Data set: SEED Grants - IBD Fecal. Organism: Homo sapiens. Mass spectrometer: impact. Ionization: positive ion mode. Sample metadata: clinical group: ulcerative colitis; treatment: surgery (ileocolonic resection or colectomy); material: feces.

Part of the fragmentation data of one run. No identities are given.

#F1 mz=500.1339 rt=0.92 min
107.0492, 10
113.0339, 10
114.0369, 18
122.0596, 11
134.0601, 26
160.0420, 97
161.0697, 22
162.0545, 34
172.0243, 10
187.0536, 62
188.0594, 9
189.0675, 30
190.0372, 14
200.0390, 16
215.0509, 13
217.0611, 98
218.0619, 10
229.0451, 37
235.0704, 17
243.0434, 25
255.0402, 20
258.0583, 9
258.1038, 8
275.0879, 14
296.0746, 34
303.0766, 10
305.0897, 9
321.0901, 43
322.0952, 7
323.0838, 22
332.0633, 8
349.0837, 100
350.0859, 28
351.0824, 33
403.1136, 14
483.1019, 15

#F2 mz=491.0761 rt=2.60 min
97.0635, 16
123.0787, 13
124.0866, 59
125.0905, 6
128.0271, 13
129.0996, 3
135.0658, 13
136.0720, 5
137.0826, 4
142.0503, 4
151.0636, 3
153.0343, 3
154.0595, 67
155.0618, 6
159.0232, 6
168.0771, 51
169.0788, 8
181.0721, 16
190.9948, 5
198.0334, 10
199.0403, 11
200.0493, 100
201.0495, 10
202.0443, 5
231.0106, 10
232.0203, 86
233.0274, 37
234.0262, 7
235.0199, 5
400.0835, 4

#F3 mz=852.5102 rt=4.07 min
850.4874, 2
852.5125, 100

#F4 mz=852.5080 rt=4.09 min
850.4960, 1
852.5108, 100

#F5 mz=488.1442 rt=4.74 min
299.1365, 47
300.1396, 27
355.1010, 22
361.1099, 45
412.2875, 27
413.2698, 80
414.2690, 29
470.2884, 100
471.2862, 30

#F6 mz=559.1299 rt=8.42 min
223.0642, 5
358.0697, 5
559.1312, 100

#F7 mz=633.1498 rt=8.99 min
223.0627, 5
225.0478, 5
299.0632, 5
355.0683, 5
356.0722, 7
357.0487, 4
357.0772, 4
633.1502, 100

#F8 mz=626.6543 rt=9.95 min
190.8994, 6
289.9452, 3
291.9370, 4
329.9606, 2
331.9550, 5
333.9429, 3
352.9564, 2
355.9555, 2
371.9660, 2
394.9712, 3
396.9568, 2
413.9764, 3
414.9790, 2
415.9723, 3
456.9920, 4
457.9994, 3
458.9895, 3
476.9951, 3
477.9893, 4
478.9944, 6
479.9926, 3
540.0068, 6
541.0139, 17
542.0084, 5
559.0191, 7
560.0170, 5
622.0280, 7
623.0319, 100
624.0332, 68
625.0314, 6

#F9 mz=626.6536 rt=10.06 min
190.9008, 10
230.9307, 2
329.9659, 2
331.9500, 2
332.9591, 3
393.9684, 2
394.9693, 3
395.9648, 2
413.9750, 4
414.9782, 4
415.9720, 5
416.9760, 2
457.9913, 3
458.9929, 2
475.9987, 3
477.0022, 4
477.9988, 6
478.9892, 5
480.0013, 4
540.0029, 4
541.0095, 14
542.0105, 12
558.0176, 2
559.0190, 6
560.0270, 5
622.0239, 5
623.0333, 100
624.0340, 90
625.0442, 8

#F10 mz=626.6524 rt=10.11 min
190.9026, 5
245.9378, 2
289.9415, 2
291.9317, 3
331.9588, 3
332.9530, 2
334.9521, 2
393.9724, 4
395.9711, 2
413.9772, 2
416.9733, 4
456.9909, 5
475.9922, 3
476.9923, 5
477.9900, 5
478.9969, 6
480.0004, 2
540.0069, 5
541.0114, 12
542.0090, 6
559.0195, 7
560.0264, 5
622.0335, 4
623.0327, 100
624.0338, 63
625.0369, 8

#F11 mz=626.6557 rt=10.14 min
190.9020, 4
208.9135, 2
291.9361, 2
351.9535, 2
393.9696, 3
395.9781, 3
414.9772, 3
415.9753, 2
416.9760, 2
456.9932, 3
475.9921, 2
477.0019, 5
477.9926, 4
478.9943, 5
540.0052, 5
541.0077, 15
542.0129, 4
559.0188, 6
560.0222, 3
622.0331, 6
623.0315, 100
624.0328, 79
625.0398, 7

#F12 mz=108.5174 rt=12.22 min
57.9370, 100
87.0027, 32
88.0041, 32
90.9493, 26
97.0091, 52
99.9473, 61
101.9491, 27
102.9585, 19
106.0147, 56
